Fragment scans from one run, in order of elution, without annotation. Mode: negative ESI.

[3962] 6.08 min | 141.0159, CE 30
59.0127 (100), 141.0198 (69), 139.1558 (5), 65.0175 (5)

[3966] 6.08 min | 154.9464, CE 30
59.0127 (100), 154.9465 (28)

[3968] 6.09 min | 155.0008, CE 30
59.0127 (100)

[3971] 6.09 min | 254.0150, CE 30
61.9873 (100)

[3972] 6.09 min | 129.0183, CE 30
67.0179 (100), 57.0334 (97), 129.0185 (61), 102.0215 (28), 68.9560 (23), 59.9434 (20)

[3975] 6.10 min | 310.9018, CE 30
274.8807 (100), 292.8912 (58)

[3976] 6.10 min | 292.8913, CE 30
274.8809 (100), 292.8914 (23), 232.9244 (18)

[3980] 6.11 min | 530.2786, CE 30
530.2793 (100), 216.8450 (1), 300.0555 (1), 245.0699 (1), 447.0057 (1), 226.9019 (1), 153.8646 (1), 277.7513 (1)

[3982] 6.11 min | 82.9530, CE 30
82.9531 (100), 66.9581 (4)

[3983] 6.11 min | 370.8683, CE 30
370.8685 (100), 352.8577 (15), 292.8913 (2), 274.8806 (1)

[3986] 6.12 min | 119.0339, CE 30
79.9562 (100), 50.8695 (12), 88.4386 (12), 89.8052 (12), 116.1662 (12), 100.5786 (11), 51.2630 (10), 56.1352 (10), 84.9467 (10), 113.0840 (10)

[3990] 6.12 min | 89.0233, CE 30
89.0233 (100), 71.0127 (2), 87.0077 (2), 75.0405 (1)

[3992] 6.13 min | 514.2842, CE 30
514.2843 (100), 513.5264 (1)

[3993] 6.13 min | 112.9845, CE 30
68.9946 (100), 112.9844 (9)

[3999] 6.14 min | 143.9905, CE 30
61.9872 (100), 74.0236 (33), 125.9903 (14), 100.0756 (11), 100.9327 (9), 77.0282 (9), 80.0889 (8), 75.9529 (8), 86.9214 (8), 113.8463 (8), 84.0173 (7)

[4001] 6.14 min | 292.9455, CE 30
274.8808 (100), 232.9243 (17)

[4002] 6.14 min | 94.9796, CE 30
76.9690 (100), 94.9797 (69), 79.9563 (8)

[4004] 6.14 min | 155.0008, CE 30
59.0127 (100)

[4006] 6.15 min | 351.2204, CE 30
255.2327 (100), 269.2480 (5), 332.8451 (5), 176.9286 (4)

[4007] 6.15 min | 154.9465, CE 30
59.0127 (100), 154.9465 (28)

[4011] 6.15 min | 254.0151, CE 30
61.9873 (100)

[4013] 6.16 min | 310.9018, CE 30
274.8808 (100), 292.8914 (57)

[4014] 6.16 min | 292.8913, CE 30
274.8808 (100), 292.8914 (23), 232.9244 (16)

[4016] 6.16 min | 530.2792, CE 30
530.2791 (100), 258.2076 (1), 333.9440 (1), 51.9529 (1)

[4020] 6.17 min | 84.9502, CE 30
84.9501 (100), 68.9551 (3)

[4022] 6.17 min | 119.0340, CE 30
79.9563 (100), 81.9522 (14), 102.8717 (12), 61.5534 (12), 106.2157 (11), 69.2986 (11), 86.3819 (11), 61.6533 (10), 85.8464 (10), 60.4395 (9), 52.3317 (9), 58.8166 (9), 81.6194 (9), 56.7339 (9), 52.4510 (9)

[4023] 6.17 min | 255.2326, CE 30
255.2328 (100), 61.9872 (10), 154.9465 (7), 172.9572 (7), 194.9390 (1), 99.0077 (1), 176.9287 (1)

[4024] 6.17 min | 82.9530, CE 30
82.9531 (100), 66.9581 (4)

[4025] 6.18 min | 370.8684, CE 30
370.8686 (100), 352.8578 (15), 292.8912 (2), 274.8804 (1)

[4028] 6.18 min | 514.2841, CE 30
514.2842 (100), 226.9912 (1)

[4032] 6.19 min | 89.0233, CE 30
89.0233 (100), 71.0127 (2), 87.0077 (2), 62.0024 (2)

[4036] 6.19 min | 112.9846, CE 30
68.9946 (100), 112.9842 (6)

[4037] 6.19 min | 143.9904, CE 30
61.9872 (100), 74.0237 (34), 130.0242 (10), 59.0300 (10), 136.1100 (10)

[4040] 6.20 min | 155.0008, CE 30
59.0127 (100)

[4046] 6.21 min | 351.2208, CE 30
255.2328 (100), 351.2170 (4), 332.8450 (4)

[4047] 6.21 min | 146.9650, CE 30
61.9872 (100)

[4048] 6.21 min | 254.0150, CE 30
61.9872 (100)

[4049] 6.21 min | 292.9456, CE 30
274.8809 (100), 232.9244 (19)

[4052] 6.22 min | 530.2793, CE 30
530.2795 (100), 226.8969 (2), 83.9845 (1), 315.8073 (1), 73.0211 (1), 108.9793 (1), 56.0699 (1)

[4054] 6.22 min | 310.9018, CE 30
274.8808 (100), 292.8913 (57)

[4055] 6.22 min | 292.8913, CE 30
274.8808 (100), 292.8913 (24), 232.9244 (18)

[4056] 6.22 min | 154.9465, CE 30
59.0127 (100), 154.9465 (26)

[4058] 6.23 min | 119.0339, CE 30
79.9562 (100), 55.6965 (12), 84.5231 (11), 52.4179 (11), 51.2346 (10), 64.6646 (10), 78.6993 (10), 52.6164 (10), 55.5699 (10), 101.0423 (9)

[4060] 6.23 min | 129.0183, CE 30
57.0334 (100), 67.0179 (75), 129.0185 (58), 51.0243 (31), 54.9649 (29), 80.9559 (29), 104.8982 (29), 88.0589 (29), 62.0267 (26)

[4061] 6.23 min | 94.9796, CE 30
76.9690 (100), 94.9797 (70), 79.9563 (7)

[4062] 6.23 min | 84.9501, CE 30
84.9501 (100), 68.9552 (3)

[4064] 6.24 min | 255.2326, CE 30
255.2328 (100), 61.9872 (10), 154.9465 (6), 172.9572 (6), 194.9395 (1)

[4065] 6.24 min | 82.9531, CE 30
82.9531 (100), 66.9581 (4), 55.0178 (1)

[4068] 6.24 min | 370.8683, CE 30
370.8686 (100), 352.8577 (14), 292.8915 (2), 274.8807 (2)

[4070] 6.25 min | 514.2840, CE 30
514.2842 (100), 513.5306 (1)

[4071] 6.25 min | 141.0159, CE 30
59.0127 (100), 141.0198 (63), 139.1065 (5), 60.9907 (5)

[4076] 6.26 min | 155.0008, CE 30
59.0127 (100)

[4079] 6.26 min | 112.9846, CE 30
68.9947 (100), 112.9843 (6)

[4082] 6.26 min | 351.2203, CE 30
255.2327 (100), 269.2487 (5), 332.8439 (5)

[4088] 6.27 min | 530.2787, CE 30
530.2795 (100), 226.8924 (2), 226.9062 (1), 512.1694 (1), 135.8290 (1), 121.1171 (1), 115.0802 (1), 126.0194 (1), 81.9242 (1), 110.9390 (1)

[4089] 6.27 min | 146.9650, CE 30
61.9872 (100)

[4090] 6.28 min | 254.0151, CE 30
61.9872 (100)

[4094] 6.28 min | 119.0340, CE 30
79.9562 (100), 107.2844 (13), 54.1058 (11), 66.7354 (10)

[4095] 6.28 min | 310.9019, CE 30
274.8807 (100), 292.8913 (56)

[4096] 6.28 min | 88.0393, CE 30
88.0394 (100), 69.9640 (5), 67.9544 (4)

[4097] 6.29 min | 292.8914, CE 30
274.8808 (100), 292.8914 (24), 232.9244 (19)

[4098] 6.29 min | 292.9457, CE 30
274.8808 (100), 232.9244 (18)

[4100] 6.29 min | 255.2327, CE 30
255.2327 (100), 61.9872 (9), 172.9571 (5), 154.9465 (5), 194.9394 (1), 176.9285 (1)

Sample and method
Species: Mus musculus
Instrument: Thermo Q Exactive HF-X Orbitrap
Preparation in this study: Liver cryo-homogenized, 30 mg extracted with acetonitrile/methanol/water (4/4/2), dried; HILIC (ZIC-HILIC) LC-MS on Q Exactive HF-X, positive and negative modes.
Method: HILIC negative mode
Treatment: fasting 18 h
Material: Liver
Extract: acetonitrile/methanol/water 4/4/2
Genotype: hepatic Pptc7 knockout
Title: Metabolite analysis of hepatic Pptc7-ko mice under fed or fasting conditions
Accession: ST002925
